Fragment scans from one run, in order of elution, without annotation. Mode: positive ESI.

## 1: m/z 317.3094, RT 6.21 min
{"peaks": [[315.226,100],[315.101,94],[263.167,49],[93.075,48],[175.103,38],[161.098,36],[255.999,32],[103.932,31],[213.118,31],[105.035,27]]}

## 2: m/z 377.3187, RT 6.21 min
{"peaks": [[297.240,100],[298.241,62],[317.196,24],[297.280,21],[209.088,19],[267.761,19],[139.005,18],[299.245,18],[374.403,16],[303.040,15]]}

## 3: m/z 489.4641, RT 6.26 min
{"peaks": [[383.158,100],[215.053,88],[487.228,67],[313.270,62],[195.063,58],[453.273,56],[219.220,54],[145.121,51],[442.190,51],[239.240,50]]}

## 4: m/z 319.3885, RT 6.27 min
{"peaks": [[317.206,100],[151.095,55],[152.092,45],[315.772,29],[220.140,26],[257.073,25],[317.113,22],[114.137,20],[281.230,20],[317.082,19]]}

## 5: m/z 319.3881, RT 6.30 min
{"peaks": [[317.211,100],[151.095,74],[163.053,47],[223.138,46],[296.141,44],[277.174,43],[279.175,40],[133.087,38],[227.058,28],[287.231,25]]}

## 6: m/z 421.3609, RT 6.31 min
{"peaks": [[341.265,100],[342.263,17],[419.232,12],[365.162,8],[339.155,8],[365.133,7],[327.167,7],[333.136,7],[374.206,7],[383.154,7]]}

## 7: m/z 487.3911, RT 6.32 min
{"peaks": [[406.176,100],[365.148,82],[453.347,73],[469.346,72],[383.154,69],[384.162,65],[319.218,61],[185.785,56],[135.972,55],[460.247,55]]}

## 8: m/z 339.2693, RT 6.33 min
{"peaks": [[142.937,100],[324.327,78],[320.232,65],[269.084,61],[337.267,60],[181.126,48],[319.179,45],[144.934,44],[283.282,41],[317.170,39]]}

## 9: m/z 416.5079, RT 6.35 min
{"peaks": [[297.278,100],[369.159,39],[333.137,38],[136.917,35],[298.290,24],[299.290,23],[284.791,16],[152.036,16],[373.167,15],[319.275,15]]}

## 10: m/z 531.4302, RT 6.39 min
{"peaks": [[529.299,100],[142.940,22],[483.207,15],[203.029,15],[498.224,15],[512.241,15],[513.351,15],[442.749,14],[487.222,14],[317.209,14]]}

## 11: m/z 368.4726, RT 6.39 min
{"peaks": [[327.196,100],[366.144,56],[331.007,27],[351.247,27],[351.327,27],[258.139,26],[280.156,26],[107.057,25],[179.059,25],[326.253,24]]}

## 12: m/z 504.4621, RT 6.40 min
{"peaks": [[313.273,100],[239.233,55],[259.144,42],[257.245,38],[284.191,36],[289.681,35],[297.207,34],[311.270,34],[331.286,32],[173.954,31]]}

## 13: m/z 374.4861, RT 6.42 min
{"peaks": [[372.345,100],[369.173,50],[372.164,44],[283.259,41],[244.159,39],[157.020,38],[281.257,35],[340.395,35],[297.266,35],[321.334,32]]}

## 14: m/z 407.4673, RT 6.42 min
{"peaks": [[319.325,100],[257.258,63],[152.151,59],[195.121,58],[123.115,53],[361.279,52],[130.052,49],[320.232,46],[339.151,45],[148.058,44]]}

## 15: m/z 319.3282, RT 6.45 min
{"peaks": [[227.070,100],[253.765,100],[301.139,94],[317.195,86],[255.057,76],[317.078,74],[205.929,64],[317.284,64],[303.071,60],[254.168,56]]}

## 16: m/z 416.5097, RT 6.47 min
{"peaks": [[297.279,100],[414.355,99],[298.281,45],[141.091,27],[152.146,24],[373.171,22],[240.800,21],[136.118,20],[221.086,19],[150.982,19]]}

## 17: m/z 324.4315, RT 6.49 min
{"peaks": [[285.273,100],[268.148,62],[287.162,59],[233.171,57],[267.272,57],[322.225,57],[286.274,55],[317.691,53],[201.182,50],[281.977,49]]}

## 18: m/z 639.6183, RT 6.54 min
{"peaks": [[561.396,100],[562.406,31],[553.293,26],[199.093,21],[171.069,17],[539.419,17],[271.153,16],[554.295,15],[287.146,14],[525.392,13]]}

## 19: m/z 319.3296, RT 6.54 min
{"peaks": [[317.210,100],[213.792,86],[121.067,79],[129.053,78],[258.955,72],[128.035,71],[211.175,69],[107.047,67],[301.911,62],[80.974,60]]}

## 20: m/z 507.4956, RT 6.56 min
{"peaks": [[505.311,100],[370.669,87],[505.234,81],[392.195,78],[259.118,77],[168.218,72],[324.730,71],[428.293,71],[278.932,68],[280.146,67]]}

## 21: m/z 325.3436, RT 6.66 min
{"peaks": [[285.278,100],[283.281,54],[201.014,51],[173.156,48],[323.157,45],[323.260,45],[259.168,43],[277.212,43],[239.109,41],[155.921,39]]}

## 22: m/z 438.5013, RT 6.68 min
{"peaks": [[402.269,100],[424.810,91],[399.195,89],[116.071,88],[356.305,81],[149.027,80],[187.058,78],[259.117,73],[132.102,72],[323.289,70]]}

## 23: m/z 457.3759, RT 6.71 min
{"peaks": [[142.941,100],[402.265,60],[409.348,59],[415.182,58],[144.938,57],[285.084,57],[316.187,56],[185.068,52],[397.173,52],[455.239,50]]}

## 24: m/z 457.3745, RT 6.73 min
{"peaks": [[397.169,100],[455.194,68],[420.253,66],[227.128,56],[250.059,53],[164.207,52],[270.166,52],[414.181,52],[438.201,51],[341.270,49]]}

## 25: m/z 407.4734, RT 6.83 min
{"peaks": [[133.086,100],[325.270,94],[80.096,92],[179.148,92],[341.250,92],[213.220,89],[287.053,89],[349.205,89],[264.101,87],[239.154,85]]}

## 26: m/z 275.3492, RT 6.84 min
{"peaks": [[273.095,100],[205.205,80],[248.203,78],[107.068,58],[273.162,58],[140.062,51],[255.011,49],[230.125,37],[231.082,37],[232.943,36]]}

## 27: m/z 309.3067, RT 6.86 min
{"peaks": [[221.153,100],[133.089,68],[111.113,63],[264.869,60],[139.902,57],[151.106,56],[208.215,55],[282.133,55],[197.155,54],[135.001,53]]}

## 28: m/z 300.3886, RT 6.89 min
{"peaks": [[283.263,100],[257.247,42],[298.244,40],[264.125,35],[95.085,33],[201.156,29],[285.264,29],[298.361,29],[282.288,28],[118.927,27]]}

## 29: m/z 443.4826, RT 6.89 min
{"peaks": [[201.094,100],[188.108,95],[133.066,91],[351.204,90],[330.159,86],[404.689,85],[377.235,80],[402.143,78],[347.300,76],[441.265,76]]}

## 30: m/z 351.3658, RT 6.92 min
{"peaks": [[309.206,100],[179.109,80],[308.187,78],[313.674,78],[319.299,75],[349.209,73],[349.233,72],[281.142,70],[334.414,69],[107.083,67]]}

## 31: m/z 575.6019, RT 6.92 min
{"peaks": [[177.112,100],[285.106,85],[573.348,81],[541.352,79],[564.996,73],[150.865,71],[528.309,71],[550.331,70],[491.754,69],[160.136,66]]}

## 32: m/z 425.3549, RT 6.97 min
{"peaks": [[193.158,100],[261.181,95],[282.171,92],[137.146,90],[403.230,90],[294.930,88],[330.019,85],[385.176,85],[371.025,77],[383.180,72]]}

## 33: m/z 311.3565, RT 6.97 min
{"peaks": [[309.129,100],[185.863,76],[239.246,75],[266.992,65],[300.843,64],[107.081,57],[309.199,57],[189.158,52],[173.133,51],[227.063,45]]}

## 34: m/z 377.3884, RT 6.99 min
{"peaks": [[177.110,100],[321.173,98],[375.318,91],[348.177,88],[262.180,86],[138.075,79],[158.810,79],[343.227,79],[238.102,77],[219.031,75]]}

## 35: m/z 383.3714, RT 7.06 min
{"peaks": [[107.067,100],[303.287,84],[381.333,36],[95.084,26],[350.345,25],[358.809,24],[108.068,23],[312.133,22],[148.055,22],[289.251,22]]}

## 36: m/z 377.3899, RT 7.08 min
{"peaks": [[195.118,100],[355.259,87],[375.310,78],[349.302,75],[217.135,68],[320.249,68],[151.092,67],[308.987,63],[183.206,60],[282.137,60]]}

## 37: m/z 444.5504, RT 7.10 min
{"peaks": [[311.289,100],[107.069,24],[401.307,23],[415.837,23],[273.139,22],[312.292,22],[442.195,22],[287.848,22],[344.684,22],[193.014,21]]}

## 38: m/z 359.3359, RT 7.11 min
{"peaks": [[166.064,100],[302.204,92],[341.286,85],[120.064,84],[357.284,84],[356.276,80],[300.119,70],[305.235,70],[227.054,69],[132.986,66]]}

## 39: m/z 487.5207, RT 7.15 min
{"peaks": [[166.093,100],[370.733,87],[283.081,80],[398.692,78],[151.151,77],[297.731,77],[407.750,77],[443.204,72],[169.050,71],[235.194,70]]}

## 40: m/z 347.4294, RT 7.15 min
{"peaks": [[151.096,100],[330.210,39],[171.040,29],[240.241,29],[285.063,29],[199.202,28],[305.224,27],[133.085,26],[309.201,26],[204.153,25]]}

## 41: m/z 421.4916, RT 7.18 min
{"peaks": [[133.082,100],[107.987,71],[209.049,71],[399.232,68],[203.048,67],[239.146,63],[171.087,60],[411.693,60],[151.046,58],[363.311,58]]}

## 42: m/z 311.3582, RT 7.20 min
{"peaks": [[275.267,100],[247.076,98],[213.797,96],[156.083,91],[157.076,89],[190.177,86],[146.064,82],[291.695,82],[309.134,79],[293.271,75]]}

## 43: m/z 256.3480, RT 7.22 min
{"peaks": [[219.213,100],[254.135,100],[203.871,98],[210.097,96],[215.894,83],[207.034,79],[202.122,73],[133.084,69],[169.148,65],[105.862,63]]}

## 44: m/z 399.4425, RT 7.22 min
{"peaks": [[311.307,100],[397.192,94],[254.141,81],[397.320,81],[313.184,75],[281.205,70],[319.227,67],[170.073,65],[226.742,65],[391.690,64]]}

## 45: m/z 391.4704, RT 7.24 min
{"peaks": [[353.266,100],[263.198,40],[195.122,39],[316.716,39],[263.169,36],[197.135,36],[133.085,34],[177.112,32],[327.147,32],[362.735,32]]}

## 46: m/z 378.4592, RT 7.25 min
{"peaks": [[318.169,100],[289.978,69],[249.214,66],[376.286,66],[314.125,65],[291.186,63],[136.006,58],[245.761,58],[350.258,58],[159.181,55]]}

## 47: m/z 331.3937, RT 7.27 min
{"peaks": [[239.234,100],[313.273,88],[314.274,77],[269.220,36],[105.075,34],[221.230,32],[251.178,32],[200.857,31],[97.049,30],[137.127,29]]}

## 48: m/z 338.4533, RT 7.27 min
{"peaks": [[321.314,100],[212.205,96],[212.240,95],[107.083,91],[322.315,91],[336.263,89],[270.279,82],[320.227,80],[125.131,76],[336.188,76]]}

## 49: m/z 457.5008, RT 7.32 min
{"peaks": [[262.153,100],[397.385,97],[332.198,86],[439.355,84],[428.721,81],[163.159,79],[188.094,79],[455.217,78],[275.271,75],[384.259,75]]}

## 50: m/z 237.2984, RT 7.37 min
{"peaks": [[220.208,100],[219.209,75],[123.114,71],[121.103,51],[125.089,49],[155.071,47],[135.114,46],[177.161,45],[164.150,38],[137.139,38]]}

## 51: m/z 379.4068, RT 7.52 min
{"peaks": [[250.084,100],[370.772,59],[377.311,59],[327.224,58],[349.843,54],[310.988,53],[252.875,51],[230.072,49],[121.024,44],[347.283,41]]}

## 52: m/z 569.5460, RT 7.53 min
{"peaks": [[558.753,100],[567.369,84],[561.635,64],[558.611,63],[548.169,62],[559.045,62],[335.191,61],[131.068,59],[276.147,59],[346.686,59]]}

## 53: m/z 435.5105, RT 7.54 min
{"peaks": [[239.147,100],[369.298,80],[297.087,79],[247.172,63],[348.682,60],[177.101,56],[419.262,56],[331.322,55],[213.042,53],[274.259,53]]}

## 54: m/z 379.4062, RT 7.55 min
{"peaks": [[263.202,100],[337.164,79],[335.180,75],[303.195,73],[377.260,68],[342.214,67],[263.984,62],[346.194,62],[296.028,59],[232.074,57]]}

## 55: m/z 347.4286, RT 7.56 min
{"peaks": [[151.094,100],[133.083,43],[345.258,29],[241.263,25],[285.275,25],[261.308,23],[152.095,21],[169.819,18],[269.153,18],[107.067,18]]}

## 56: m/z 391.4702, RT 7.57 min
{"peaks": [[195.122,100],[133.085,33],[240.282,33],[374.344,33],[179.008,32],[285.289,29],[345.209,29],[389.396,29],[325.273,25],[333.917,25]]}

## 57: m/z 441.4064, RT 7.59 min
{"peaks": [[410.230,100],[401.133,98],[425.380,96],[78.876,93],[264.298,93],[89.989,89],[439.402,89],[419.283,75],[340.013,71],[439.311,70]]}

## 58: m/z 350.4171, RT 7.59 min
{"peaks": [[296.152,100],[347.692,93],[307.190,91],[151.054,86],[338.119,86],[290.142,84],[209.151,81],[226.950,81],[307.260,74],[300.365,70]]}

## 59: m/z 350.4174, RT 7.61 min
{"peaks": [[215.004,100],[157.107,87],[333.281,87],[330.833,86],[245.195,80],[297.715,79],[307.182,79],[244.131,75],[293.207,71],[307.207,71]]}

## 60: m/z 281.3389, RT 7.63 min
{"peaks": [[245.225,100],[113.840,46],[143.999,45],[123.081,43],[109.099,41],[165.148,40],[133.103,37],[211.063,34],[223.096,34],[151.114,33]]}

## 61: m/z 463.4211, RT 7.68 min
{"peaks": [[383.313,100],[384.316,36],[369.234,15],[385.320,13],[461.313,13],[335.165,11],[385.022,10],[461.247,9],[335.216,9],[137.030,9]]}

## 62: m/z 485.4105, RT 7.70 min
{"peaks": [[268.109,100],[482.342,97],[419.234,93],[300.268,90],[335.891,90],[149.094,86],[482.420,85],[381.291,83],[483.306,83],[227.130,80]]}

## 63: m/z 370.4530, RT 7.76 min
{"peaks": [[132.101,100],[314.024,31],[352.187,28],[227.132,27],[336.258,25],[211.100,23],[301.206,23],[175.145,23],[368.358,22],[176.150,21]]}

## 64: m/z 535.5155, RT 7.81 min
{"peaks": [[533.342,100],[532.368,69],[323.753,63],[246.059,50],[185.097,46],[532.890,46],[177.123,44],[122.147,43],[133.081,42],[263.112,42]]}

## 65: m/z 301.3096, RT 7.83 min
{"peaks": [[258.248,100],[150.077,42],[83.064,34],[214.077,33],[259.144,33],[299.065,32],[299.255,31],[201.120,24],[168.092,22],[163.104,21]]}

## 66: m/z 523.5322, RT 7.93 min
{"peaks": [[521.343,100],[509.029,11],[499.485,10],[335.263,10],[255.130,10],[383.267,9],[133.085,9],[304.940,9],[473.580,9],[519.244,9]]}

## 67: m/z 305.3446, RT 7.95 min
{"peaks": [[300.764,100],[162.053,85],[247.121,57],[303.101,54],[300.840,20],[116.894,10]]}

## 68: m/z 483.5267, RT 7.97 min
{"peaks": [[452.809,100],[440.134,82],[460.784,76],[452.306,75],[441.130,67],[227.127,62],[453.306,60],[481.261,59],[481.358,53],[481.384,50]]}

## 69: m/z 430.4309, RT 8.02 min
{"peaks": [[428.343,100],[328.791,94],[387.285,80],[221.136,74],[150.894,73],[403.051,68],[381.243,61],[318.187,58],[229.197,56],[311.293,56]]}

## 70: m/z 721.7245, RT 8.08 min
{"peaks": [[719.482,100],[324.164,68],[156.041,65],[337.098,62],[326.986,61],[470.177,60],[718.496,59],[440.757,58],[662.463,58],[452.133,56]]}

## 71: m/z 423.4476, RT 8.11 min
{"peaks": [[95.051,100],[358.078,95],[385.252,80],[149.059,79],[315.224,79],[419.388,79],[421.301,79],[145.109,75],[389.996,75],[133.098,70]]}

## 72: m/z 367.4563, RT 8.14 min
{"peaks": [[159.115,100],[122.114,62],[161.135,61],[261.254,57],[219.217,56],[301.216,55],[131.091,54],[105.069,52],[236.248,52],[365.199,51]]}

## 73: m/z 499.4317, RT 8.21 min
{"peaks": [[226.946,100],[142.938,50],[463.779,50],[483.398,48],[293.990,47],[433.228,44],[474.245,42],[486.311,42],[497.372,42],[375.291,41]]}

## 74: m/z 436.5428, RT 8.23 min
{"peaks": [[419.374,100],[420.380,48],[375.349,35],[177.122,31],[187.143,28],[434.324,28],[109.055,26],[195.117,25],[91.051,23],[195.891,23]]}

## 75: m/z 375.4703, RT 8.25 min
{"peaks": [[151.095,100],[152.097,28],[340.180,28],[313.310,27],[209.763,26],[133.096,25],[97.100,24],[331.966,24],[105.069,23],[311.240,22]]}

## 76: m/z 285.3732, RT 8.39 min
{"peaks": [[247.238,100],[167.145,86],[117.091,78],[111.123,73],[243.272,71],[115.078,67],[187.167,64],[225.109,63],[245.880,63],[159.143,60]]}

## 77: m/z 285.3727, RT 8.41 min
{"peaks": [[159.142,100],[131.106,69],[201.189,67],[206.193,62],[243.148,58],[103.069,56],[82.871,55],[109.098,54],[123.116,54],[125.096,52]]}

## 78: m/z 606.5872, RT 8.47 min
{"peaks": [[576.383,100],[576.886,57],[529.404,15],[577.390,10],[604.394,10],[380.282,8],[464.287,7],[474.951,6],[529.529,6],[530.417,6]]}

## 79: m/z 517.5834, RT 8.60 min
{"peaks": [[187.097,100],[255.268,57],[141.163,36],[101.057,33],[226.954,33],[197.218,32],[106.052,31],[248.236,31],[487.301,31],[502.463,31]]}

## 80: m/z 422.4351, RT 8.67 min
{"peaks": [[419.756,100],[391.309,98],[246.091,95],[285.938,95],[132.987,85],[217.199,78],[327.311,75],[151.971,71],[280.294,69],[316.852,69]]}

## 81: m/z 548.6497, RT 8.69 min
{"peaks": [[315.016,100],[177.996,96],[310.007,96],[545.396,83],[308.978,77],[509.209,77],[257.974,75],[413.266,74],[289.147,72],[226.957,70]]}

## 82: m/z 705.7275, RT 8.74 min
{"peaks": [[697.564,100],[703.469,100],[694.073,97],[270.975,93],[375.219,71],[395.261,71],[379.328,70],[569.923,67],[692.585,67],[566.906,59]]}

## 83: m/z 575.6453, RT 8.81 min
{"peaks": [[313.310,100],[573.413,95],[255.263,91],[256.273,79],[187.098,69],[189.102,56],[198.231,55],[95.083,54],[539.968,54],[163.069,53]]}

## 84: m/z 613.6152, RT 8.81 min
{"peaks": [[477.372,100],[606.934,90],[215.136,86],[474.776,86],[508.271,83],[474.963,73],[611.419,73],[256.946,69],[590.367,69],[195.119,66]]}

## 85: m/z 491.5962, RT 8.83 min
{"peaks": [[451.352,100],[452.355,92],[489.373,65],[357.060,42],[489.786,41],[448.297,37],[200.952,37],[447.417,34],[239.149,33],[445.353,33]]}

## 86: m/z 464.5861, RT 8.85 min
{"peaks": [[447.402,100],[255.267,37],[313.314,36],[448.410,35],[198.222,24],[314.309,18],[127.147,17],[435.784,17],[197.228,16],[116.921,15]]}

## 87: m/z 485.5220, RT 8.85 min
{"peaks": [[483.363,100],[130.036,93],[238.921,82],[400.161,82],[273.085,80],[479.810,75],[444.270,68],[226.220,62],[373.333,60],[482.250,55]]}

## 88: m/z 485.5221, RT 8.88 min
{"peaks": [[286.066,100],[483.946,72],[483.373,64],[415.097,62],[135.000,61],[304.973,61],[314.992,61],[240.205,59],[340.825,59],[480.255,52]]}

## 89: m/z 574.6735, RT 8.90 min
{"peaks": [[571.448,100],[179.049,98],[265.272,98],[311.214,93],[505.413,88],[132.992,86],[314.307,84],[243.942,82],[281.270,82],[433.254,81]]}

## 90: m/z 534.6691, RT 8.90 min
{"peaks": [[532.363,100],[532.356,74],[503.317,56],[516.474,50],[531.397,46],[396.361,43],[465.221,43],[265.954,42],[422.324,42],[262.255,40]]}

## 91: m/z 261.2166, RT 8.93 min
{"peaks": [[187.058,100],[259.086,63]]}

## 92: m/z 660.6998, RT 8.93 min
{"peaks": [[592.490,100],[657.492,83],[657.459,75],[658.379,68],[411.291,55],[657.472,52],[593.508,51],[625.834,50],[552.361,48],[270.975,46]]}

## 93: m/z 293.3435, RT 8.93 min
{"peaks": [[160.131,100],[161.135,28],[81.936,11],[142.125,11],[226.953,10],[269.180,10],[223.121,9],[230.907,9],[91.916,8],[273.184,8]]}

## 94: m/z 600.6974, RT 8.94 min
{"peaks": [[597.441,100],[267.169,62],[471.219,49],[478.042,46],[498.913,43],[570.417,42],[380.057,41],[327.049,40],[451.380,39],[598.467,39]]}

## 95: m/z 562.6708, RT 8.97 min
{"peaks": [[226.947,100],[560.390,90],[362.928,79],[430.915,67],[135.001,61],[315.010,55],[246.226,52],[560.892,52],[522.433,51],[376.246,50]]}

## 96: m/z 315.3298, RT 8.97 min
{"peaks": [[313.204,100],[122.098,57],[145.120,48],[280.254,40],[313.303,39],[145.099,36],[236.143,36],[313.232,34],[213.104,33],[135.003,30]]}

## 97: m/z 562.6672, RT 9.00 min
{"peaks": [[560.386,100],[226.951,57],[158.964,57],[430.918,44],[542.984,44],[282.280,36],[491.373,36],[135.003,36],[171.860,33],[560.893,31]]}

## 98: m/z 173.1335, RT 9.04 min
{"peaks": [[118.047,100],[146.080,100],[95.054,91],[96.079,25]]}

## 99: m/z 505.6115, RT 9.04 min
{"peaks": [[471.288,100],[467.357,89],[503.930,83],[114.134,76],[184.887,76],[255.267,71],[175.141,70],[197.229,69],[243.951,69],[436.042,69]]}

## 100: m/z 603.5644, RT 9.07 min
{"peaks": [[600.505,100],[601.437,92],[573.176,89],[270.985,82],[255.974,80],[335.975,77],[401.936,77],[540.792,77],[315.002,75],[248.124,68]]}

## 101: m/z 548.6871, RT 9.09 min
{"peaks": [[310.277,100],[432.872,92],[546.373,91],[298.345,83],[284.255,79],[298.283,73],[333.016,69],[487.977,68],[503.773,66],[528.604,66]]}

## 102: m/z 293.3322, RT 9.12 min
{"peaks": [[160.133,100],[226.947,46],[273.219,31],[142.833,23],[143.128,23],[231.094,20],[291.240,19],[128.028,19],[156.095,19],[161.139,17]]}

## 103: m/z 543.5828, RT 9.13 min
{"peaks": [[270.977,100],[271.988,85],[135.005,78],[511.327,72],[344.213,68],[496.307,65],[416.972,64],[541.871,63],[475.314,60],[195.990,59]]}

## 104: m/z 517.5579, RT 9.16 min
{"peaks": [[515.357,100],[233.114,63],[381.312,40],[515.276,39],[251.035,39],[156.983,33],[250.245,31],[382.314,31],[401.105,31],[221.984,30]]}

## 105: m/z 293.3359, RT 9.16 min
{"peaks": [[160.131,100],[158.965,79],[226.949,47],[190.091,22],[90.974,21],[186.846,21],[249.150,20],[291.134,19],[246.297,19],[194.925,17]]}

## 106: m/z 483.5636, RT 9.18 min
{"peaks": [[481.271,100],[480.058,32],[382.808,31],[317.093,31],[450.228,29],[481.383,29],[221.282,26],[282.952,26],[464.440,26],[480.333,25]]}

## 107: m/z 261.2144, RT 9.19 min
{"peaks": [[259.070,100],[149.138,87],[160.128,85],[217.140,85],[259.109,67],[257.961,61],[194.120,57],[258.043,11]]}

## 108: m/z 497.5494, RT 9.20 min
{"peaks": [[226.950,100],[495.886,61],[495.291,23],[359.024,19],[457.391,19],[494.853,19],[437.218,18],[449.274,17],[495.261,16],[257.213,15]]}

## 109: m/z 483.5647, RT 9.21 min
{"peaks": [[481.261,100],[480.833,23],[158.961,22],[280.887,20],[336.934,20],[256.056,19],[468.372,18],[282.945,17],[368.122,17],[480.550,17]]}

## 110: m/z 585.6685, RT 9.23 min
{"peaks": [[583.351,100],[226.950,99],[395.371,64],[294.938,59],[158.971,56],[128.952,55],[447.989,53],[583.440,53],[287.961,52],[122.091,49]]}

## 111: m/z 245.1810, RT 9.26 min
{"peaks": [[243.084,100],[156.077,57],[243.051,56],[125.129,46],[106.943,27]]}

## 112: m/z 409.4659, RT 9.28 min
{"peaks": [[206.988,100],[283.873,100],[142.937,96],[216.923,89],[367.699,85],[273.059,81],[373.191,81],[378.337,81],[169.935,75],[135.014,74]]}

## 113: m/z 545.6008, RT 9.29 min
{"peaks": [[270.977,100],[543.401,79],[119.017,47],[300.007,39],[135.003,38],[438.306,36],[158.962,32],[274.135,32],[202.985,31],[332.019,30]]}

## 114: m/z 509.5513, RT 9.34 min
{"peaks": [[264.267,100],[507.334,77],[262.952,61],[343.137,57],[166.960,54],[132.986,52],[237.243,52],[450.327,52],[488.454,51],[373.981,50]]}

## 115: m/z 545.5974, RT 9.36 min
{"peaks": [[135.003,100],[477.270,60],[485.359,56],[270.975,51],[381.226,49],[542.818,47],[348.662,45],[407.954,43],[543.426,43],[245.135,42]]}

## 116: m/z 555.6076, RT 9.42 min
{"peaks": [[242.943,100],[487.337,95],[134.968,90],[315.003,86],[315.349,84],[509.512,84],[553.352,82],[378.922,79],[348.993,74],[440.880,74]]}

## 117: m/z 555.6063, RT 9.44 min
{"peaks": [[451.395,100],[214.012,86],[287.118,79],[306.104,79],[347.162,73],[429.189,73],[200.952,68],[280.961,66],[332.952,66],[552.636,66]]}

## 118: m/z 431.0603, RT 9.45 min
{"peaks": [[226.949,100],[429.315,24],[294.934,21],[162.045,16],[428.254,16],[118.959,15],[295.934,13],[416.250,12],[184.882,12],[283.116,12]]}

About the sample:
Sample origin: Homo sapiens
Acquired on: maXis
Study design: Skin swabs from many body sites of two healthy volunteers were analysed by LC-MS/MS to map the molecular composition of the skin surface in 3D. Beauty products used by the subjects and blanks are also included.
Material: skin swab
Clinical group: healthy
Method: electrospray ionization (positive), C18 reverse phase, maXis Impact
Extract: ethanol-water (1:1)
Dataset: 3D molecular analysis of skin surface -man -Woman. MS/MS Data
